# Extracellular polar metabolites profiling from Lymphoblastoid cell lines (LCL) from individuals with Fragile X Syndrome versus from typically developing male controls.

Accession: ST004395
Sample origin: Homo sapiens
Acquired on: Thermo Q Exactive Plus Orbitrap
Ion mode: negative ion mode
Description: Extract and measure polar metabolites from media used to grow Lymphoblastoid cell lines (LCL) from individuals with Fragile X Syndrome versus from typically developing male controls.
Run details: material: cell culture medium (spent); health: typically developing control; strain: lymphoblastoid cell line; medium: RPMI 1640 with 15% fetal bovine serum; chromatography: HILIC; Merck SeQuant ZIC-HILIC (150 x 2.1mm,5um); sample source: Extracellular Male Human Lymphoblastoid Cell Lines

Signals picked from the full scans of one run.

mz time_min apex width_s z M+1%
164.082 5.94 1.3e5 56 - -
158.035 5.94 1.3e5 11 - -
199.062 5.94 1.2e5 11 - -
233.021 5.94 1.2e5 10 - -
94.028 5.94 1.1e5 102 - -
143.035 5.94 1.0e5 11 - -
158.060 5.94 9.8e4 17 - -
172.051 5.94 9.7e4 13 - -
213.078 5.94 9.6e4 13 - -
126.986 5.94 9.5e4 13 - -
162.030 5.94 9.4e4 55 - -
137.046 5.94 9.1e4 11 - -
218.104 5.94 7.9e4 11 - -
190.061 5.94 7.6e4 7 - -
158.054 5.94 7.5e4 10 - -
201.089 5.94 7.4e4 9 - -
184.960 5.94 7.2e4 86 - -
108.032 5.94 6.9e4 11 - -
215.093 5.94 6.9e4 11 - -
106.036 5.94 6.8e4 9 - -
189.088 5.94 6.1e4 10 - -
147.055 5.94 5.5e4 9 - -
106.048 5.94 5.3e4 13 - -
135.038 5.94 5.2e4 7 - -
154.061 5.94 5.1e4 19 - -
162.066 5.97 4.5e5 59 - -
144.056 5.97 3.8e5 11 - -
173.082 5.97 3.0e5 17 - -
125.034 5.97 3.0e5 10 - -
138.066 5.97 2.5e5 13 - -
111.019 5.97 2.4e5 50 - -
161.046 5.97 2.4e5 13 - -
129.018 5.97 2.4e5 17 - -
116.024 5.97 2.3e5 16 - -
96.055 5.97 2.1e5 11 - -
164.046 5.97 2.0e5 11 - -
134.071 5.97 1.9e5 13 - -
225.064 5.97 1.9e5 11 - -
120.019 5.97 1.8e5 13 - -
133.059 5.97 1.8e5 11 - -
135.055 5.97 1.7e5 17 - -
203.092 5.97 1.6e5 13 - -
191.057 5.97 1.6e5 13 - -
166.061 5.97 1.4e5 16 - -
135.067 5.97 1.3e5 16 - -
110.043 5.97 1.3e5 11 - -
193.072 5.97 1.1e5 11 - -
135.019 5.97 1.1e5 11 - -
170.046 5.97 1.0e5 23 - -
140.045 5.97 1.0e5 14 - -
209.968 5.97 1.0e5 13 - -
89.026 5.97 1.0e5 11 - -
176.057 5.97 9.9e4 14 - -
98.035 5.97 9.0e4 49 - -
197.083 5.97 8.6e4 6 - -
94.040 5.97 7.0e4 7 - -
93.044 5.97 6.8e4 24 - -
149.054 5.97 6.7e4 11 - -
106.044 5.97 6.5e4 7 - -
187.081 5.97 5.8e4 6 - -
97.003 5.97 5.4e4 13 - -
199.097 5.97 5.2e4 16 - -
221.104 5.97 5.1e4 20 - -
141.030 5.97 5.0e4 6 - -
235.073 5.97 5.0e4 6 - -
265.057 5.97 5.5e4 11 - -
99.007 5.99 1.4e5 17 - -
144.044 5.99 1.0e5 30 - -
159.893 5.99 5.9e4 78 - -
117.054 5.99 5.1e4 9 - -
112.998 5.99 4.6e4 7 - -
174.016 6.02 9.6e4 13 - -
78.965 6.02 6.6e4 23 - -
74.992 6.02 6.2e4 10 - -
138.019 6.02 5.7e4 27 - -
108.933 6.02 5.2e4 7 - -
88.996 6.02 5.0e4 6 - -
288.966 6.04 3.5e5 13 1 12
119.034 6.04 2.4e5 14 - -
219.175 6.04 5.9e4 66 - -
246.972 6.04 5.9e4 16 - -
101.023 6.06 2.8e5 23 - -
184.954 6.06 1.5e5 16 - -
213.186 6.06 6.9e4 84 - -
316.890 6.06 6.0e4 35 - -
156.894 6.06 5.9e4 49 - -
205.108 6.06 5.8e4 16 - -
256.094 6.07 1.1e5 19 1 7
278.125 6.09 1.2e5 16 - -
221.975 6.09 1.0e5 13 - -
158.081 6.09 5.5e4 23 - -
218.981 6.09 5.3e4 10 - -
225.024 6.09 5.4e4 13 - -
146.965 6.11 3.3e5 22 - -
71.012 6.11 2.0e5 20 - -
226.083 6.11 1.7e5 20 - -
134.912 6.11 6.1e4 59 - -
203.972 6.11 5.6e4 12 - -
111.055 6.14 1.8e5 62 - -
76.003 6.14 1.3e5 32 - -
117.020 6.14 1.2e5 12 - -
161.913 6.14 1.1e5 73 - -
141.066 6.14 1.0e5 45 - -
134.054 6.14 4.8e4 13 - -
89.026 6.16 7.3e4 6 - -
115.943 6.16 7.2e4 16 - -
158.949 6.16 6.3e4 14 - -
113.023 6.16 5.4e4 23 - -
242.078 6.16 9.1e4 14 1 6
227.067 6.18 6.9e4 23 - -
154.946 6.18 6.5e4 29 - -
81.044 6.21 4.0e5 10 - -
170.996 6.21 1.7e5 20 - -
90.922 6.21 1.2e5 88 - -
283.078 6.21 1.0e5 16 - -
84.019 6.21 6.1e4 17 - -
117.054 6.21 5.1e4 20 - -
100.003 6.21 4.9e4 12 - -
222.098 6.21 4.7e4 13 - -
149.082 6.21 4.7e4 25 - -
135.044 6.23 5.7e4 23 - -
84.027 6.23 4.8e4 16 - -
90.932 6.26 2.5e5 92 - -
215.067 6.26 9.0e4 22 - -
180.033 6.28 3.3e5 17 - -
259.130 6.28 8.0e4 23 1 8
265.044 6.28 6.1e4 15 1 6
118.932 6.28 5.6e4 75 - -
108.933 6.28 5.0e4 17 - -
117.020 6.31 1.5e5 9 - -
202.119 6.31 1.1e5 16 - -
171.040 6.31 9.3e4 16 - -
91.930 6.31 7.2e4 43 - -
115.050 6.31 6.5e4 37 - -
220.083 6.31 6.0e4 7 - -
115.002 6.31 5.7e4 26 - -
135.944 6.31 4.8e4 32 - -
153.029 6.33 1.9e5 22 - -
154.086 6.33 7.9e4 91 - -
79.029 6.33 6.4e4 30 - -
146.024 6.33 5.5e4 25 - -
100.003 6.33 4.9e4 7 - -
151.031 6.33 4.7e4 9 - -
146.081 6.35 2.6e5 17 - -
94.003 6.35 1.4e5 30 - -
115.014 6.35 7.9e4 43 - -
89.020 6.35 7.4e4 26 - -
97.003 6.35 5.4e4 16 - -
92.994 6.35 5.3e4 71 - -
151.019 6.35 5.0e4 7 - -
165.004 6.35 4.7e4 9 - -
81.044 6.38 4.2e5 59 - -
198.078 6.38 4.1e5 52 - -
173.046 6.38 3.0e5 45 - -
216.089 6.38 2.7e5 25 - -
188.057 6.38 1.6e5 35 - -
152.045 6.38 1.5e5 32 - -
158.071 6.38 1.3e5 52 - -
148.062 6.38 1.1e5 40 - -
182.046 6.38 1.1e5 35 - -
132.019 6.38 1.1e5 46 - -
172.070 6.38 1.0e5 32 - -
104.024 6.38 9.3e4 19 - -
177.041 6.38 9.2e4 42 - -
123.030 6.38 8.5e4 14 - -
217.073 6.38 8.1e4 22 - -
213.000 6.38 7.6e4 16 - -
212.057 6.38 7.4e4 23 - -
94.040 6.38 7.3e4 32 - -
147.055 6.38 6.4e4 32 - -
248.957 6.38 5.8e4 17 - -
195.067 6.38 5.3e4 10 - -
108.019 6.40 4.1e5 29 - -
251.951 6.40 1.3e5 13 1 15
152.022 6.40 1.2e5 19 - -
187.073 6.40 7.4e4 20 - -
218.068 6.40 7.1e4 29 - -
139.014 6.40 7.1e4 45 - -
122.966 6.40 6.8e4 46 - -
160.070 6.40 6.1e4 22 - -
119.024 6.43 2.3e5 59 - -
173.007 6.43 1.8e5 19 - -
200.057 6.43 1.5e5 23 - -
236.004 6.43 1.5e5 19 1 4
143.035 6.43 1.2e5 30 - -
214.021 6.43 1.1e5 22 - -
325.042 6.43 1.1e5 12 - -
172.051 6.43 8.7e4 25 - -
215.093 6.43 7.8e4 32 - -
119.035 6.43 6.5e4 14 - -
187.081 6.43 6.4e4 25 - -
219.088 6.43 6.2e4 19 - -
149.054 6.43 6.1e4 30 - -
207.088 6.43 5.4e4 12 - -
215.057 6.43 4.6e4 9 - -
202.073 6.45 3.1e5 30 - -
187.062 6.45 3.1e5 32 - -
213.089 6.45 3.0e5 20 - -
121.040 6.45 3.0e5 49 - -
146.071 6.45 2.9e5 32 - -
